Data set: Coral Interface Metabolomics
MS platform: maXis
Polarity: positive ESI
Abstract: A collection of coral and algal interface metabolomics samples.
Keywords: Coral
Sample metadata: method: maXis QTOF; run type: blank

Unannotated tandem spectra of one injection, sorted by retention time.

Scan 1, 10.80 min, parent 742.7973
mass/charge	Relative %
254.8189	70
256.8188	34
258.8110	40
314.7816	49
316.7778	42
364.8235	42
365.7887	41
366.8311	46
367.7863	69
369.7774	70
370.7385	100
372.7397	87
374.7314	53
420.7881	59
422.7779	65
423.7441	93
425.7405	37
475.7909	46

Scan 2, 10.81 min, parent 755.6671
mass/charge	Relative %
254.8226	20
256.8185	14
372.7410	17
374.7362	22
427.7354	13
428.7027	27
430.7000	36
432.6955	65
434.6876	47
436.6926	27
485.6989	22
486.6613	40
487.6943	16
488.6537	100
490.6530	73
492.6514	22
545.6493	14
546.6143	24

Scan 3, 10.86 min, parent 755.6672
mass/charge	Relative %
196.8679	26
254.8199	23
256.8179	58
372.7361	28
374.7359	41
430.6997	47
431.7293	20
432.6921	89
434.6903	49
436.6874	20
485.6980	28
486.6612	44
487.6872	25
488.6558	73
490.6538	100
544.6196	29
546.6142	22
587.5508	20

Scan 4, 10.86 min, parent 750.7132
mass/charge	Relative %
254.8248	22
256.8174	25
258.8110	18
370.7366	30
372.7414	61
374.7344	41
376.7302	38
427.7370	31
428.7008	39
429.7336	29
430.6970	100
432.6950	95
434.6870	24
478.7409	17
483.7018	19
485.7014	22
486.6605	36
488.6572	61

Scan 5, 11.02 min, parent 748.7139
mass/charge	Relative %
256.8224	21
258.8226	18
369.7765	29
370.7442	24
372.7375	40
373.7733	20
374.7330	33
376.7277	35
423.7444	20
425.7424	36
427.7410	27
428.6985	100
429.7341	20
430.6962	98
432.6912	57
483.6966	26
485.6966	21
486.6567	18

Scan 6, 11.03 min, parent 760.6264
mass/charge	Relative %
256.8170	43
258.8210	39
316.7767	24
370.7372	20
372.7449	31
374.7328	38
376.7256	28
428.6979	25
430.6944	60
432.6931	55
434.6868	42
488.6547	58
490.6545	94
544.6121	43
546.6119	51
548.6112	100
550.6057	67
604.5699	27

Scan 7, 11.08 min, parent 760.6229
mass/charge	Relative %
254.8207	38
312.7790	17
370.7470	19
372.7342	20
374.7313	15
428.6967	35
430.6941	43
432.6912	51
434.6885	33
486.6554	17
488.6554	29
490.6527	89
492.6514	100
546.6106	40
548.6120	88
550.6039	34
602.5820	16
604.5624	17

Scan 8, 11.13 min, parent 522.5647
mass/charge	Relative %
87.9753	10
107.0711	11
133.0831	11
134.0894	12
197.2324	12
208.9020	10
226.9543	9
243.8512	12
251.1270	13
251.1659	12
256.8273	12
258.8177	11
270.2793	12
284.3055	16
289.2153	11
298.3512	10
354.1862	13
522.5624	100

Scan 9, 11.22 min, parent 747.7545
mass/charge	Relative %
211.0938	22
314.7731	26
316.7730	28
369.7768	31
370.7417	45
371.7757	34
372.7363	100
374.7346	65
425.7389	50
427.7387	73
428.6994	53
429.7307	53
430.6974	97
432.6903	37
478.7402	21
481.6991	29
483.6990	41
486.6625	27

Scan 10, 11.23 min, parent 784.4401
mass/charge	Relative %
124.0849	100
254.8239	21
316.7816	25
372.7415	20
432.6945	26
434.6848	25
488.6563	37
490.6566	23
513.6699	28
544.6151	20
546.6138	22
548.6145	33
568.6722	20
608.5753	17
622.5333	27
668.5200	18
680.5035	20
728.4847	20

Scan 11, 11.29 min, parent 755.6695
mass/charge	Relative %
198.8600	13
254.8251	13
256.8219	26
314.7787	13
372.7355	27
374.7335	19
376.7284	14
428.7026	17
430.6948	46
432.6956	58
434.6927	49
436.6806	26
485.6941	12
486.6555	49
488.6557	100
490.6529	76
544.6142	26
546.6205	16

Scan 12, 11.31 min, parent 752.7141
mass/charge	Relative %
254.8255	22
256.8235	32
370.7422	24
372.7423	40
374.7360	29
376.7318	29
428.7003	57
430.7002	71
432.6955	100
434.6914	60
483.7061	24
485.7037	25
486.6584	46
487.6993	21
488.6586	78
489.6867	24
490.6579	38
492.6586	22

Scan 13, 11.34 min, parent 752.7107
mass/charge	Relative %
254.8232	15
256.8206	16
314.7803	17
372.7366	50
374.7373	39
376.7339	39
427.7316	20
428.7015	49
429.7360	24
430.6975	100
432.6954	87
434.6929	62
436.6889	15
485.6940	20
486.6588	47
487.6919	33
488.6565	70
490.6547	32

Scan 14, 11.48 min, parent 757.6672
mass/charge	Relative %
196.8676	20
254.8226	33
256.8192	33
370.7384	37
374.7333	24
428.7032	17
430.6937	36
432.6944	48
434.6936	33
436.6870	20
486.6628	29
488.6566	40
489.6888	18
490.6511	100
541.6580	16
543.6469	18
546.6181	80
548.6144	36

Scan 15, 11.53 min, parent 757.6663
mass/charge	Relative %
256.8216	11
370.7431	13
372.7368	17
374.7323	14
428.6955	14
430.6971	39
432.6971	51
434.6917	38
436.6874	31
486.6569	35
487.6986	14
488.6541	56
489.6943	19
490.6502	100
543.6470	14
545.6533	14
546.6131	46
548.6107	17

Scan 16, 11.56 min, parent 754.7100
mass/charge	Relative %
196.8669	29
254.8230	27
256.8179	33
312.7808	21
378.7295	22
428.6997	47
429.7361	23
430.6954	65
432.6930	71
434.6905	57
485.7006	22
486.6596	56
487.6916	21
488.6560	100
490.6532	89
492.6517	37
544.6115	24
546.6102	55

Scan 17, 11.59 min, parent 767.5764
mass/charge	Relative %
80.9469	14
254.8284	17
374.7357	16
432.6917	25
488.6502	24
546.6135	36
548.6116	54
550.6071	58
552.6022	31
554.6049	30
567.0019	14
604.5759	47
606.5663	100
608.5695	69
610.5732	30
662.5370	29
664.5358	19
666.5316	22

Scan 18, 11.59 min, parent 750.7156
mass/charge	Relative %
256.8203	26
258.8203	27
372.7425	47
374.7328	50
376.7338	29
427.7404	31
428.6986	50
429.7365	46
430.6978	90
431.7257	23
432.6946	100
434.6874	32
481.6946	21
483.7036	36
485.6943	30
486.6625	65
487.6956	26
488.6588	57

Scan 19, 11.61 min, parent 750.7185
mass/charge	Relative %
254.8245	34
255.2276	27
256.8165	30
312.7786	20
370.7376	32
372.7381	33
374.7363	54
376.7322	33
428.7023	65
430.6987	94
431.7321	23
432.6953	100
434.6957	78
483.7018	28
485.6983	31
486.6571	25
488.6560	43
490.6552	28

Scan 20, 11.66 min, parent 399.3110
mass/charge	Relative %
107.9647	19
147.0153	14
147.0828	20
195.0142	17
196.8614	19
209.0750	16
225.0573	18
226.1022	20
239.1410	22
256.1179	15
256.8183	16
298.1273	15
299.1166	19
321.1430	17
329.1577	15
342.1367	16
358.1450	17
399.3082	100

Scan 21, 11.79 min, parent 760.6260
mass/charge	Relative %
233.0276	17
254.8251	31
256.8208	31
258.8164	21
314.7842	18
316.7755	18
372.7393	21
374.7323	27
428.7025	18
430.6960	50
432.6951	57
434.6823	26
436.6916	19
488.6576	66
490.6565	77
546.6124	100
548.6116	88
550.6038	51

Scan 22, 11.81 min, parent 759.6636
mass/charge	Relative %
254.8251	46
256.8211	33
258.8191	65
312.7822	29
314.7807	28
372.7375	31
428.6982	34
430.6991	58
432.6935	18
434.6949	47
488.6550	93
490.6531	100
491.6863	23
492.6503	45
494.6525	45
546.6117	76
548.6113	48
550.6136	18

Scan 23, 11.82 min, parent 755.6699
mass/charge	Relative %
198.8548	25
256.8191	33
258.8181	24
259.1578	20
314.7837	30
370.7447	21
372.7402	24
428.6984	48
430.7001	69
432.6945	84
434.6867	72
485.6994	25
486.6577	29
487.6960	18
488.6563	100
489.6880	19
490.6508	84
544.6140	21

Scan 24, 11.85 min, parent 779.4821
mass/charge	Relative %
196.8650	30
198.8589	32
200.8551	33
254.8234	32
256.8196	35
257.0781	25
258.8170	70
314.7792	38
372.7431	66
374.7317	49
376.7262	32
430.6936	75
432.6920	100
434.6944	56
490.6519	67
546.6131	39
548.6227	32
568.5828	30

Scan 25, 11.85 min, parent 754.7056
mass/charge	Relative %
254.8213	37
256.8185	33
312.7806	16
315.0855	17
370.7365	20
372.7419	20
428.6981	23
430.6937	100
432.6927	74
434.6913	49
485.6954	29
486.6606	24
487.6909	34
488.6548	65
536.7003	16
541.6506	17
544.6160	24
546.6145	23

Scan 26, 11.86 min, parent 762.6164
mass/charge	Relative %
196.8640	19
254.8236	21
256.8177	33
258.8168	19
314.7807	17
370.7365	16
372.7336	20
376.7272	17
430.6987	25
432.6957	42
434.6856	25
488.6574	22
490.6522	43
546.6088	45
548.6099	100
550.6021	51
552.6149	33
604.5772	24

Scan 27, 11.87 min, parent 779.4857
mass/charge	Relative %
196.8613	22
198.8609	20
254.8205	61
256.8201	100
258.8156	48
370.7405	23
372.7374	58
374.7358	30
376.7310	23
378.7267	25
430.6956	49
432.6926	63
434.6908	27
486.6577	21
488.6552	21
490.6502	42
494.6524	26
552.6061	21

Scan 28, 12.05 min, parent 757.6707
mass/charge	Relative %
254.8269	26
314.7791	18
374.7363	19
376.7332	17
428.6958	19
430.6959	44
432.6974	41
434.6901	40
436.6883	23
486.6564	27
487.6989	19
488.6585	75
490.6542	100
540.7003	17
544.6211	26
545.6501	20
546.6154	33
548.6176	22

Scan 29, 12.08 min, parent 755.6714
mass/charge	Relative %
254.8251	54
256.8199	27
370.7442	22
380.7263	21
428.7032	29
430.6995	65
432.6979	100
434.6941	59
436.6817	23
436.7069	20
485.6985	24
486.6577	36
487.6904	26
488.6564	97
490.6545	75
492.6528	37
544.6300	23
546.6163	29

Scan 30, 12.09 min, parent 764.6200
mass/charge	Relative %
374.7436	20
446.6685	18
490.6504	25
492.6552	17
498.7206	14
505.1024	14
546.6149	34
548.6125	100
549.6589	14
550.6103	74
552.6068	32
601.6113	14
604.5738	73
605.6263	15
606.5733	75
608.5712	23
610.5546	15
662.5361	17

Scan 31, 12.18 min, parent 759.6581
mass/charge	Relative %
198.8592	21
254.8221	26
370.7350	21
372.7369	21
374.7363	20
376.7316	21
428.7011	34
430.6920	43
432.6913	28
434.6942	22
486.6608	25
488.6529	78
490.6518	100
492.6507	48
494.6553	29
546.6096	88
548.6122	47
602.5786	22

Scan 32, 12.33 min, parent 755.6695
mass/charge	Relative %
216.9277	17
233.1715	16
254.8205	15
256.8197	30
258.8182	28
312.7806	22
374.7359	31
378.7932	16
430.6948	46
432.6962	46
434.6873	34
436.6954	44
486.6607	18
488.6552	100
489.6926	18
490.6537	88
541.6530	16
546.6158	30

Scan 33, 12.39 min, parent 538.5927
mass/charge	Relative %
106.0757	8
138.9036	8
141.9944	7
217.0768	9
281.2163	10
281.2956	17
282.1929	8
282.2780	100
282.3116	16
283.2839	38
286.3090	24
299.3042	18
300.3111	11
309.1234	11
331.1685	8
520.5783	20
536.5933	9
538.5941	58

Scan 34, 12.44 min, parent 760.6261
mass/charge	Relative %
138.9095	29
254.8252	91
314.7752	26
372.7446	52
374.7341	52
428.7010	33
430.6983	67
432.6914	40
434.6930	35
488.6537	75
490.6531	71
492.6514	81
496.6544	32
544.6147	70
546.6120	62
548.6101	100
550.6040	53
604.5787	39

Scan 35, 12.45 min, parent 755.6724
mass/charge	Relative %
99.0745	18
198.8578	18
254.8261	51
256.8223	51
258.8172	21
370.7387	33
372.7481	22
374.7361	22
428.7022	39
430.6969	73
432.6960	75
434.6932	56
436.6872	21
485.7014	23
486.6616	27
488.6558	84
490.6520	100
492.6525	24

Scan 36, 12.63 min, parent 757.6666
mass/charge	Relative %
254.8235	38
256.8206	28
314.7795	16
370.7377	18
372.7365	22
376.7255	23
428.6986	17
430.6928	21
432.6949	61
434.6908	51
436.6878	26
486.6622	23
488.6563	100
490.6542	67
543.6558	22
544.6060	22
546.6161	29
548.6065	35

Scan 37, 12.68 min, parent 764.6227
mass/charge	Relative %
196.8649	25
254.8233	30
256.8219	35
258.8177	33
314.7800	27
372.7450	26
430.6989	46
430.7503	22
432.6953	71
434.6960	54
488.6573	36
490.6542	77
546.6241	41
548.6136	52
550.6111	100
552.6071	31
604.5726	52
606.5708	35

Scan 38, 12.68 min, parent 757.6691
mass/charge	Relative %
198.8629	23
254.8219	23
256.8221	36
258.8235	18
314.7805	20
370.7437	18
376.7317	17
428.7010	35
430.6965	48
432.6961	62
434.6939	37
486.6541	29
488.6584	76
489.6828	21
490.6584	100
492.6543	70
546.6171	37
548.6145	34

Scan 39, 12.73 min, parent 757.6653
mass/charge	Relative %
207.0931	18
254.8241	22
299.0632	21
370.7424	17
372.7343	19
374.7351	21
428.6967	18
430.7032	52
432.6898	88
434.6958	28
436.6936	21
486.6608	39
487.6929	19
488.6572	100
490.6541	58
544.6312	18
546.6144	44
548.6127	21

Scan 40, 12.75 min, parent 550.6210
mass/charge	Relative %
82.9428	24
85.0997	12
112.8910	11
135.0116	13
137.0519	12
140.8983	12
196.8684	12
214.9702	12
224.0050	13
226.9571	14
258.8123	11
283.1720	11
314.7829	12
318.9938	11
337.0911	11
365.1257	12
373.1766	11
550.6284	100

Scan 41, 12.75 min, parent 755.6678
mass/charge	Relative %
196.8632	20
256.8192	65
370.7480	16
372.7376	42
428.6942	39
430.6934	66
432.6950	59
434.6889	89
436.6872	39
485.6952	27
486.6580	57
488.6550	97
489.6953	19
490.6521	100
538.7084	16
543.6473	16
544.6112	20
546.6176	21

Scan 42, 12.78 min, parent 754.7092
mass/charge	Relative %
115.0577	14
196.8693	17
254.8201	18
256.8196	18
258.8181	20
328.9291	18
370.7345	17
376.7306	34
428.6960	23
430.6941	43
432.6942	66
434.6902	50
436.6873	25
486.6615	16
486.7396	17
488.6546	53
490.6546	100
544.6154	22

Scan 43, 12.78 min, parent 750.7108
mass/charge	Relative %
216.9214	21
254.8251	17
370.2216	18
370.7408	19
372.7372	48
374.7322	71
427.7449	22
428.7035	34
429.7395	30
430.6953	100
432.6936	58
434.6948	74
483.7076	30
484.7330	17
485.6917	20
486.6557	30
487.6918	19
488.6673	20

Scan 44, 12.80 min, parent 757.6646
mass/charge	Relative %
254.8256	48
256.8201	35
258.8181	26
299.0627	22
372.7400	21
374.7302	20
376.7364	19
385.7458	20
430.6971	40
432.6953	41
434.6892	19
436.6887	20
486.6599	32
488.6561	100
490.6550	89
544.6156	34
546.6157	40
548.6078	38

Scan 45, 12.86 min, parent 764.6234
mass/charge	Relative %
254.8252	66
256.8227	64
258.8157	39
316.7765	29
372.7386	64
374.7364	25
432.6953	50
434.6894	47
486.6671	40
488.6570	46
490.6511	63
492.6503	69
548.6125	100
550.6093	99
552.6074	48
604.5694	27
606.5706	31
608.5616	38

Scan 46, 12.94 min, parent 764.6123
mass/charge	Relative %
254.8242	46
256.8184	100
258.8117	26
312.7837	30
370.7403	40
372.7325	46
374.7325	41
428.6979	28
430.6948	41
432.6889	47
434.6877	27
488.6550	55
490.6531	34
546.6182	44
548.6095	49
550.6066	93
552.5964	23
606.5663	37

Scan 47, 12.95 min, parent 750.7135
mass/charge	Relative %
254.8214	22
314.7790	16
345.1637	14
367.7733	17
370.7377	16
372.7363	21
373.7668	15
374.7279	24
376.7316	41
382.7922	14
428.7008	39
429.7342	14
430.6948	100
432.6921	77
434.6944	25
483.6967	19
486.6616	43
488.6625	27

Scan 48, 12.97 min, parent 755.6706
mass/charge	Relative %
104.0118	25
254.8253	44
256.8159	25
312.7824	26
370.7376	29
372.7340	40
378.7279	25
428.7040	31
430.6942	64
432.6926	100
434.6917	77
485.7011	20
486.6586	36
488.6554	94
490.6543	86
544.6163	23
545.6476	20
546.6128	35

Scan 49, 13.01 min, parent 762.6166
mass/charge	Relative %
87.0414	18
138.9047	20
256.8221	23
312.7801	29
314.7761	19
316.7784	23
370.7372	36
372.7364	46
374.7304	27
430.6929	64
432.6938	67
434.6895	23
486.6547	19
546.6091	39
548.6075	100
550.6130	48
604.5735	21
606.5711	20

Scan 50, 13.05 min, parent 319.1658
mass/charge	Relative %
143.9788	8
148.1107	11
199.1010	8
209.2462	8
212.1050	12
213.1121	33
214.1119	10
214.1457	8
236.1029	8
237.1112	16
251.1178	9
260.1052	8
273.1495	9
276.1227	14
277.1293	9
278.1461	35
278.1793	10
319.1659	100

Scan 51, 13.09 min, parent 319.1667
mass/charge	Relative %
93.0738	7
107.0597	6
122.0833	7
124.0903	7
173.0926	6
200.0901	6
213.1140	24
214.1142	11
220.0125	7
221.1344	6
222.0902	8
236.1047	11
237.1107	18
238.1074	12
239.1218	6
279.1428	6
287.1215	6
319.1655	100
